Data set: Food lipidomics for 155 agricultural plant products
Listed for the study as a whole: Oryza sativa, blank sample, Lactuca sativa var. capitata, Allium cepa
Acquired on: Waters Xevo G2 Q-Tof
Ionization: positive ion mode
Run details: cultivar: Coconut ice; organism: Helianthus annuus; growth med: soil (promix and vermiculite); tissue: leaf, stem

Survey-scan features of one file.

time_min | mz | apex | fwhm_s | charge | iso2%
10.41 | 171.152 | 3.1e2 | 4 | - | -
10.42 | 149.026 | 1.1e3 | 4 | - | -
10.42 | 409.392 | 8.2e2 | 4 | - | -
10.42 | 850.836 | 5.1e2 | 1 | - | -
10.42 | 536.440 | 4.4e2 | 3 | - | -
10.42 | 207.164 | 3.9e2 | 4 | - | -
10.42 | 167.035 | 4.1e2 | 4 | - | -
10.42 | 927.856 | 4.0e2 | 4 | - | -
10.42 | 912.858 | 5.8e2 | 2 | 1 | -
10.42 | 410.383 | 5.3e2 | 2 | - | -
10.42 | 894.541 | 3.9e2 | 2 | 1 | -
10.42 | 139.124 | 3.5e2 | 4 | - | -
10.43 | 170.133 | 7.1e2 | 5 | - | -
10.43 | 688.501 | 4.0e2 | 2 | - | -
10.43 | 695.460 | 6.7e2 | 2 | 1 | -
10.43 | 977.706 | 4.3e2 | 2 | - | -
10.43 | 928.868 | 4.1e2 | 3 | 1 | -
10.43 | 850.849 | 3.7e2 | 3 | - | -
10.44 | 975.706 | 4.8e2 | 3 | - | -
10.44 | 716.511 | 4.6e2 | 4 | - | -
10.44 | 892.527 | 3.9e2 | 1 | - | -
10.44 | 758.575 | 3.5e2 | 3 | - | -
10.45 | 1322.243 | 5.1e2 | 1 | - | -
10.45 | 392.291 | 4.9e2 | 2 | - | -
10.45 | 125.109 | 3.4e2 | 5 | - | -
10.45 | 114.092 | 3.1e2 | 5 | - | -
10.45 | 714.508 | 1.2e3 | 3 | - | -
10.45 | 111.093 | 5.6e2 | 6 | - | -
10.45 | 988.906 | 3.7e2 | 2 | - | -
10.45 | 912.880 | 3.5e2 | 1 | - | -
10.45 | 241.203 | 3.1e2 | 3 | - | -
10.45 | 977.687 | 3.1e2 | 1 | - | -
10.46 | 986.921 | 1.2e3 | 2 | - | -
10.46 | 392.279 | 4.5e2 | 3 | - | -
10.46 | 715.512 | 7.2e2 | 5 | - | -
10.46 | 1321.237 | 3.1e2 | 2 | - | -
10.47 | 912.864 | 5.2e2 | 3 | - | -
10.47 | 689.502 | 3.1e2 | 3 | - | -
10.47 | 713.497 | 3.9e2 | 4 | - | -
10.47 | 977.697 | 3.8e2 | 1 | - | -
10.48 | 575.510 | 3.8e2 | 3 | 1 | -
10.48 | 536.435 | 6.4e2 | 2 | - | -
10.48 | 871.588 | 6.4e2 | 4 | - | -
10.48 | 927.862 | 3.9e2 | 2 | - | -
10.48 | 338.339 | 3.3e2 | 3 | - | -
10.48 | 872.566 | 6.2e2 | 5 | - | -
10.49 | 719.468 | 6.8e2 | 1 | - | -
10.49 | 712.491 | 1.1e3 | 5 | - | -
10.49 | 139.046 | 3.1e2 | 2 | - | -
10.50 | 714.476 | 4.2e2 | 2 | - | -
10.50 | 171.152 | 3.6e2 | 1 | - | -
10.50 | 872.585 | 3.8e2 | 3 | - | -
10.51 | 895.542 | 3.1e2 | 2 | - | -
10.51 | 149.932 | 9.5e2 | 21 | - | -
10.51 | 149.022 | 4.8e2 | 2 | - | -
10.51 | 695.460 | 6.3e2 | 8 | - | -
10.52 | 697.481 | 4.6e2 | 3 | - | -
10.52 | 151.125 | 3.2e2 | 8 | - | -
10.52 | 712.473 | 1.0e3 | 2 | - | -
10.52 | 986.908 | 4.4e2 | 2 | - | -
10.52 | 894.534 | 3.9e2 | 3 | - | -
10.52 | 169.130 | 3.4e2 | 3 | - | -
10.53 | 986.927 | 4.2e2 | 3 | - | -
10.54 | 199.172 | 5.4e2 | 2 | - | -
10.54 | 714.499 | 1.1e3 | 1 | - | -
10.54 | 758.573 | 7.1e2 | 2 | - | -
10.54 | 691.504 | 3.9e2 | 2 | - | -
10.55 | 575.500 | 4.6e2 | 2 | - | -
10.55 | 183.148 | 4.4e2 | 3 | - | -
10.55 | 1125.067 | 4.4e2 | 2 | - | -
10.55 | 713.495 | 3.7e2 | 3 | - | -
10.55 | 893.549 | 6.4e2 | 2 | - | -
10.55 | 338.344 | 3.2e2 | 3 | - | -
10.55 | 129.104 | 4.2e2 | 2 | - | -
10.56 | 689.488 | 3.2e2 | 3 | - | -
10.56 | 171.149 | 5.3e2 | 2 | - | -
10.56 | 118.088 | 3.8e2 | 14 | - | -
10.58 | 688.480 | 7.6e2 | 2 | - | -
10.59 | 536.421 | 3.1e2 | 2 | - | -
10.59 | 1012.934 | 4.7e2 | 4 | - | -
10.59 | 697.479 | 3.3e2 | 3 | - | -
10.60 | 149.027 | 7.5e2 | 2 | - | -
10.60 | 715.514 | 4.1e2 | 4 | - | -
10.60 | 1126.015 | 3.1e2 | 1 | - | -
10.62 | 710.475 | 4.1e2 | 2 | - | -
10.62 | 780.541 | 3.1e2 | 3 | - | -
10.62 | 692.517 | 3.6e2 | 2 | - | -
10.63 | 759.578 | 4.0e2 | 2 | - | -
10.63 | 717.441 | 3.6e2 | 2 | - | -
10.63 | 149.023 | 8.2e2 | 4 | - | -
10.63 | 111.091 | 6.8e2 | 3 | - | -
10.64 | 169.135 | 6.9e2 | 4 | - | -
10.64 | 125.107 | 3.9e2 | 4 | - | -
10.64 | 739.725 | 3.3e2 | 2 | - | -
10.64 | 738.725 | 4.3e2 | 4 | - | -
10.64 | 139.123 | 3.7e2 | 1 | - | -
10.65 | 714.509 | 1.1e3 | 6 | - | -
10.65 | 909.538 | 8.6e2 | 3 | - | -
10.65 | 759.564 | 7.8e2 | 2 | - | -
10.65 | 908.531 | 6.8e2 | 3 | - | -
10.65 | 757.547 | 5.1e2 | 2 | - | -
10.65 | 338.344 | 4.7e2 | 2 | - | -
10.65 | 575.503 | 3.9e2 | 5 | - | -
10.65 | 895.536 | 3.5e2 | 2 | - | -
10.65 | 111.096 | 3.3e2 | 3 | - | -
10.65 | 279.162 | 4.0e2 | 2 | - | -
10.65 | 241.203 | 3.8e2 | 10 | - | -
10.66 | 716.511 | 4.8e2 | 4 | - | -
10.66 | 954.908 | 3.2e2 | 2 | - | -
10.66 | 149.933 | 1.0e3 | 8 | - | -
10.66 | 279.157 | 4.2e2 | 3 | - | -
10.66 | 171.144 | 3.4e2 | 3 | - | -
10.67 | 871.553 | 8.5e2 | 2 | - | -
10.67 | 338.339 | 3.9e2 | 2 | - | -
10.68 | 169.135 | 9.0e2 | 2 | - | -
10.68 | 190.959 | 6.4e2 | 3 | - | -
10.68 | 392.281 | 5.1e2 | 1 | - | -
10.68 | 715.508 | 4.2e2 | 3 | - | -
10.68 | 1217.958 | 4.3e2 | 3 | - | -
10.69 | 690.478 | 8.6e2 | 3 | - | -
10.69 | 712.473 | 4.8e2 | 1 | - | -
10.69 | 1215.925 | 4.6e2 | 2 | - | -
10.69 | 171.145 | 5.3e2 | 3 | - | -
10.69 | 129.106 | 3.8e2 | 4 | - | -
10.70 | 188.957 | 8.7e2 | 3 | - | -
10.70 | 715.525 | 4.2e2 | 2 | - | -
10.70 | 695.472 | 6.7e2 | 1 | - | -
10.70 | 688.477 | 5.4e2 | 3 | - | -
10.71 | 689.493 | 3.4e2 | 2 | - | -
10.71 | 188.960 | 9.1e2 | 4 | - | -
10.71 | 1218.937 | 5.2e2 | 2 | 1 | -
10.71 | 167.033 | 4.5e2 | 2 | - | -
10.71 | 962.892 | 4.5e2 | 1 | - | -
10.71 | 692.511 | 4.0e2 | 3 | - | -
10.71 | 1216.932 | 3.8e2 | 8 | - | -
10.71 | 190.961 | 7.5e2 | 1 | - | -
10.71 | 392.293 | 5.2e2 | 4 | - | -
10.71 | 111.096 | 3.4e2 | 2 | - | -
10.71 | 894.533 | 3.3e2 | 5 | - | -
10.72 | 690.504 | 1.2e3 | 7 | - | -
10.72 | 715.507 | 3.6e2 | 1 | - | -
10.72 | 712.499 | 5.7e2 | 3 | - | -
10.73 | 536.438 | 4.3e2 | 6 | - | -
10.73 | 673.494 | 3.2e2 | 1 | - | -
10.74 | 780.556 | 5.2e2 | 2 | - | -
10.74 | 871.583 | 6.0e2 | 2 | - | -
10.74 | 241.201 | 5.2e2 | 2 | - | -
10.74 | 962.923 | 4.8e2 | 3 | - | -
10.74 | 716.536 | 3.7e2 | 6 | - | -
10.76 | 169.129 | 7.3e2 | 4 | - | -
10.76 | 155.115 | 3.3e2 | 2 | - | -
10.76 | 575.500 | 9.5e2 | 3 | - | -
10.76 | 183.145 | 4.1e2 | 4 | - | -
10.76 | 169.139 | 5.4e2 | 3 | - | -
10.76 | 872.570 | 5.2e2 | 5 | - | -
10.77 | 1127.040 | 9.0e2 | 2 | - | -
10.77 | 758.563 | 5.4e2 | 2 | - | -
10.77 | 118.089 | 5.1e2 | 2 | - | -
10.77 | 1127.103 | 4.1e2 | 3 | - | -
10.77 | 893.551 | 3.4e2 | 2 | - | -
10.78 | 695.468 | 6.8e2 | 3 | - | -
10.78 | 129.103 | 4.3e2 | 7 | - | -
10.79 | 719.464 | 3.7e2 | 3 | - | -
10.79 | 717.441 | 3.3e2 | 1 | - | -
10.79 | 714.509 | 1.0e3 | 9 | - | -
10.79 | 688.495 | 6.2e2 | 8 | - | -
10.79 | 392.291 | 5.2e2 | 3 | - | -
10.79 | 409.372 | 4.4e2 | 2 | - | -
10.79 | 536.448 | 5.5e2 | 2 | - | -
10.79 | 537.444 | 5.3e2 | 1 | - | -
10.80 | 169.135 | 4.8e2 | 5 | - | -
10.80 | 691.503 | 5.5e2 | 7 | - | -
10.81 | 171.151 | 4.9e2 | 1 | - | -
10.81 | 170.132 | 7.7e2 | 2 | - | -
10.81 | 862.858 | 5.0e2 | 2 | - | -
10.81 | 673.472 | 4.6e2 | 1 | - | -
10.82 | 893.525 | 3.6e2 | 1 | - | -
10.82 | 111.088 | 4.9e2 | 1 | - | -
10.82 | 871.557 | 4.2e2 | 2 | - | -
10.83 | 125.108 | 4.1e2 | 4 | - | -
10.83 | 695.458 | 5.5e2 | 4 | 1 | -
10.83 | 183.151 | 3.1e2 | 5 | - | -
10.83 | 988.922 | 6.0e2 | 4 | - | -
10.83 | 575.497 | 3.3e2 | 3 | - | -
10.84 | 712.491 | 6.4e2 | 2 | - | -
10.84 | 688.476 | 4.7e2 | 5 | - | -
10.84 | 893.557 | 4.5e2 | 3 | - | -
10.84 | 719.471 | 4.0e2 | 1 | - | -
10.84 | 151.124 | 3.6e2 | 2 | - | -
10.85 | 894.528 | 5.0e2 | 1 | - | -
10.85 | 989.929 | 4.0e2 | 3 | - | -
10.86 | 167.032 | 4.1e2 | 2 | - | -
10.86 | 279.092 | 3.5e2 | 1 | - | -
10.86 | 111.093 | 4.7e2 | 3 | - | -
10.86 | 129.101 | 3.7e2 | 2 | - | -
10.86 | 536.442 | 3.6e2 | 3 | - | -
10.87 | 409.382 | 7.4e2 | 3 | - | -
10.87 | 863.856 | 5.2e2 | 2 | - | -
10.87 | 862.850 | 4.8e2 | 1 | - | -
10.87 | 171.151 | 4.1e2 | 3 | - | -
10.88 | 691.520 | 3.8e2 | 4 | - | -
10.88 | 199.171 | 3.1e2 | 2 | - | -
10.88 | 695.744 | 6.7e2 | 5 | 1 | -
10.89 | 893.534 | 1.3e3 | 2 | - | -
10.89 | 758.570 | 8.0e2 | 2 | - | -
10.89 | 780.548 | 4.8e2 | 1 | - | -
10.89 | 895.555 | 4.3e2 | 2 | - | -
10.89 | 719.464 | 3.7e2 | 3 | - | -
10.89 | 712.497 | 7.6e2 | 3 | - | -
10.89 | 989.943 | 3.1e2 | 1 | - | -
10.89 | 673.480 | 4.6e2 | 2 | 1 | -
10.89 | 927.894 | 3.9e2 | 3 | - | -
10.90 | 118.086 | 5.7e2 | 3 | - | -
10.90 | 694.741 | 1.3e3 | 3 | - | -
10.90 | 147.931 | 8.6e2 | 4 | - | -
10.90 | 712.476 | 5.2e2 | 3 | - | -
10.91 | 129.100 | 4.8e2 | 2 | - | -
10.91 | 691.507 | 5.1e2 | 3 | - | -
10.91 | 956.898 | 3.2e2 | 2 | - | -
10.91 | 139.119 | 3.1e2 | 1 | - | -
10.92 | 170.132 | 1.2e3 | 5 | - | -
10.92 | 893.547 | 5.6e2 | 1 | - | -
10.92 | 692.523 | 3.5e2 | 1 | - | -
10.92 | 696.445 | 3.2e2 | 2 | - | -
10.92 | 915.870 | 1.1e3 | 4 | 1 | -
10.92 | 188.955 | 6.2e2 | 3 | - | -
10.92 | 171.149 | 4.1e2 | 5 | - | -
10.93 | 695.451 | 4.8e2 | 3 | - | -
10.93 | 955.897 | 3.2e2 | 3 | - | -
10.93 | 170.129 | 1.2e3 | 29 | - | -
10.94 | 872.582 | 5.2e2 | 1 | - | -
10.94 | 716.517 | 4.8e2 | 3 | - | -
10.94 | 916.899 | 4.4e2 | 2 | - | -
10.94 | 690.517 | 1.2e3 | 2 | 1 | -
10.94 | 955.878 | 5.6e2 | 2 | - | -
10.95 | 688.481 | 3.8e2 | 5 | - | -
10.95 | 149.023 | 8.9e2 | 10 | - | -
10.96 | 697.471 | 4.0e2 | 4 | - | -
10.96 | 183.147 | 4.0e2 | 1 | - | -
10.96 | 338.343 | 3.6e2 | 6 | - | -
10.96 | 536.432 | 3.3e2 | 5 | - | -
10.96 | 167.037 | 4.0e2 | 7 | - | -
10.96 | 207.158 | 3.3e2 | 4 | - | -
10.96 | 149.933 | 6.9e2 | 2 | - | -
10.97 | 696.454 | 4.2e2 | 1 | - | -
10.97 | 914.833 | 3.1e2 | 3 | - | -
10.97 | 149.926 | 6.0e2 | 1 | - | -
10.97 | 125.107 | 3.1e2 | 4 | - | -
10.98 | 871.574 | 7.4e2 | 3 | - | -
10.98 | 128.110 | 3.1e2 | 4 | - | -
10.98 | 279.160 | 4.9e2 | 3 | - | -
10.98 | 713.494 | 4.8e2 | 5 | - | -
10.99 | 690.507 | 1.2e3 | 3 | - | -
10.99 | 114.090 | 3.9e2 | 2 | - | -
11.00 | 712.478 | 4.6e2 | 2 | - | -
11.00 | 536.436 | 4.3e2 | 4 | - | -
11.00 | 716.518 | 4.1e2 | 2 | 1 | -
11.00 | 183.149 | 4.0e2 | 3 | - | -
11.00 | 893.566 | 3.8e2 | 1 | - | -
11.00 | 698.499 | 3.9e2 | 2 | - | -
11.01 | 147.932 | 1.1e3 | 6 | - | -
11.01 | 1247.058 | 3.5e2 | 2 | - | -
11.01 | 715.507 | 1.0e3 | 2 | - | -
11.01 | 688.501 | 6.2e2 | 2 | - | -
11.01 | 392.284 | 3.4e2 | 2 | - | -
11.01 | 118.084 | 3.2e2 | 7 | - | -
11.01 | 129.106 | 3.2e2 | 5 | - | -
11.02 | 717.448 | 4.0e2 | 2 | - | -
11.02 | 575.503 | 5.0e2 | 1 | - | -
11.02 | 690.479 | 5.3e2 | 3 | - | -
11.03 | 111.093 | 6.7e2 | 2 | - | -
11.03 | 190.957 | 1.0e3 | 11 | - | -
11.03 | 575.495 | 5.3e2 | 2 | - | -
11.04 | 712.493 | 7.9e2 | 4 | - | -
11.04 | 893.566 | 4.0e2 | 1 | - | -
11.04 | 690.500 | 1.0e3 | 3 | - | -
11.05 | 872.577 | 3.8e2 | 2 | - | -
11.05 | 169.132 | 9.0e2 | 3 | - | -
11.05 | 392.290 | 5.0e2 | 4 | - | -
11.05 | 713.502 | 4.2e2 | 3 | - | -
11.06 | 691.508 | 4.5e2 | 7 | - | -
11.06 | 714.502 | 1.0e3 | 5 | - | -
11.06 | 758.567 | 5.3e2 | 2 | - | -
11.06 | 712.473 | 5.0e2 | 2 | - | -
11.06 | 688.489 | 4.9e2 | 8 | - | -
11.06 | 171.150 | 4.0e2 | 4 | - | -
11.06 | 914.899 | 3.7e2 | 2 | - | -
11.06 | 536.443 | 3.3e2 | 3 | - | -
11.07 | 149.932 | 1.0e3 | 10 | - | -
11.07 | 893.551 | 3.6e2 | 3 | - | -
11.07 | 716.518 | 6.7e2 | 1 | 1 | -
11.07 | 894.550 | 5.4e2 | 2 | - | -
11.07 | 279.158 | 3.6e2 | 2 | - | -
11.08 | 391.288 | 1.3e3 | 4 | - | -
11.08 | 695.462 | 6.2e2 | 3 | - | -
11.08 | 719.460 | 3.4e2 | 2 | - | -
11.08 | 871.571 | 5.9e2 | 5 | - | -
11.09 | 147.929 | 1.1e3 | 4 | - | -
11.09 | 715.514 | 5.6e2 | 5 | - | -
11.09 | 717.428 | 3.4e2 | 2 | - | -
11.10 | 190.959 | 6.5e2 | 5 | - | -
11.10 | 199.170 | 3.3e2 | 5 | - | -
11.10 | 129.102 | 5.4e2 | 2 | - | -
11.10 | 151.121 | 3.7e2 | 2 | - | -
11.11 | 715.483 | 3.9e2 | 3 | - | -
11.11 | 712.476 | 1.1e3 | 2 | - | -
11.12 | 149.024 | 8.7e2 | 9 | - | -
11.12 | 871.589 | 6.2e2 | 2 | - | -
11.12 | 758.565 | 4.6e2 | 2 | - | -
11.13 | 147.933 | 7.9e2 | 1 | - | -
11.13 | 125.106 | 3.3e2 | 4 | - | -
11.13 | 149.929 | 8.3e2 | 1 | - | -
11.13 | 190.957 | 6.6e2 | 4 | - | -
11.14 | 691.511 | 6.5e2 | 3 | - | -
11.14 | 111.093 | 6.3e2 | 5 | - | -
11.14 | 241.206 | 3.5e2 | 2 | - | -
11.14 | 719.450 | 3.1e2 | 3 | - | -
11.15 | 188.960 | 8.6e2 | 13 | - | -
11.15 | 114.095 | 4.4e2 | 2 | - | -
11.15 | 171.150 | 3.2e2 | 2 | - | -
11.16 | 118.086 | 6.5e2 | 2 | - | -
11.16 | 691.497 | 5.2e2 | 2 | - | -
11.16 | 279.158 | 4.6e2 | 3 | - | -
11.16 | 940.908 | 8.3e2 | 2 | - | -
11.17 | 188.956 | 8.0e2 | 4 | - | -
11.17 | 673.471 | 5.4e2 | 2 | - | -
11.17 | 129.106 | 3.6e2 | 2 | - | -
11.18 | 690.504 | 1.1e3 | 7 | - | -
11.18 | 871.559 | 7.7e2 | 3 | 1 | -
11.18 | 149.932 | 9.3e2 | 8 | - | -
11.18 | 125.109 | 4.0e2 | 9 | - | -
11.18 | 241.699 | 3.4e2 | 2 | - | -
11.19 | 391.280 | 1.4e3 | 2 | - | -
11.19 | 536.435 | 7.8e2 | 2 | - | -
11.20 | 940.898 | 6.4e2 | 3 | 1 | -
11.20 | 893.535 | 3.5e2 | 2 | - | -
11.20 | 190.958 | 7.6e2 | 2 | - | -
11.20 | 872.573 | 6.2e2 | 1 | - | -
11.21 | 188.961 | 7.0e2 | 3 | - | -
11.21 | 695.456 | 5.3e2 | 2 | - | -
11.21 | 894.556 | 3.7e2 | 2 | - | -
11.21 | 719.462 | 3.2e2 | 8 | - | -
11.21 | 536.450 | 4.4e2 | 2 | - | -
11.22 | 714.475 | 4.7e2 | 2 | - | -
11.23 | 151.125 | 3.6e2 | 2 | - | -
11.23 | 575.498 | 3.2e2 | 2 | - | -
11.23 | 688.492 | 6.9e2 | 3 | - | -
11.24 | 691.530 | 6.7e2 | 2 | - | -
11.24 | 712.489 | 8.3e2 | 5 | - | -
11.24 | 758.562 | 3.8e2 | 3 | - | -
11.25 | 871.580 | 5.2e2 | 4 | - | -
11.25 | 695.463 | 4.5e2 | 9 | - | -
11.25 | 111.089 | 3.7e2 | 3 | - | -
11.25 | 167.036 | 3.2e2 | 3 | - | -
11.25 | 697.479 | 3.2e2 | 4 | - | -
11.26 | 715.516 | 3.7e2 | 5 | - | -
11.26 | 691.503 | 4.8e2 | 8 | - | -
11.26 | 1516.503 | 3.2e2 | 2 | - | -
11.26 | 410.383 | 6.3e2 | 3 | - | -
11.26 | 338.334 | 3.2e2 | 2 | - | -
11.27 | 190.961 | 6.5e2 | 5 | - | -
11.27 | 780.549 | 4.8e2 | 1 | - | -
11.27 | 149.025 | 7.6e2 | 11 | - | -
11.27 | 575.504 | 3.9e2 | 2 | - | -
11.27 | 241.204 | 3.7e2 | 3 | - | -
11.27 | 807.776 | 3.2e2 | 5 | - | -
11.28 | 149.027 | 7.1e2 | 2 | - | -
11.28 | 1244.050 | 4.9e2 | 2 | - | -
11.28 | 893.539 | 4.8e2 | 2 | - | -
11.28 | 688.475 | 4.2e2 | 2 | - | -
11.28 | 279.151 | 3.3e2 | 3 | - | -
11.28 | 714.507 | 1.2e3 | 6 | - | -
11.28 | 689.498 | 5.0e2 | 2 | - | -
11.28 | 167.033 | 4.1e2 | 2 | - | -
11.29 | 183.150 | 4.7e2 | 8 | - | -
11.29 | 767.746 | 4.3e2 | 4 | - | -
11.29 | 171.149 | 4.2e2 | 2 | - | -
11.29 | 1245.084 | 4.1e2 | 1 | - | -
11.29 | 1515.448 | 3.6e2 | 2 | - | -
11.30 | 716.546 | 5.3e2 | 3 | - | -
11.30 | 199.168 | 3.6e2 | 3 | - | -
11.30 | 575.513 | 3.4e2 | 1 | - | -
11.30 | 688.488 | 6.7e2 | 8 | - | -
11.30 | 716.527 | 4.0e2 | 4 | - | -
11.31 | 170.130 | 1.3e3 | 5 | - | -
11.31 | 139.124 | 5.3e2 | 3 | - | -
11.31 | 766.731 | 4.4e2 | 4 | - | -
11.31 | 128.110 | 3.9e2 | 2 | - | -
11.32 | 710.468 | 6.3e2 | 2 | - | -
11.32 | 129.105 | 3.6e2 | 6 | - | -
11.32 | 575.489 | 3.5e2 | 3 | - | -
11.32 | 149.933 | 8.8e2 | 3 | - | -
11.32 | 167.037 | 3.5e2 | 3 | - | -
11.32 | 712.495 | 6.2e2 | 4 | - | -
11.32 | 688.475 | 4.1e2 | 2 | - | -
11.32 | 279.159 | 3.4e2 | 2 | - | -
11.33 | 169.134 | 7.3e2 | 10 | - | -
11.33 | 410.384 | 4.8e2 | 2 | - | -
11.33 | 893.546 | 4.3e2 | 6 | - | -
11.33 | 715.493 | 3.1e2 | 2 | - | -
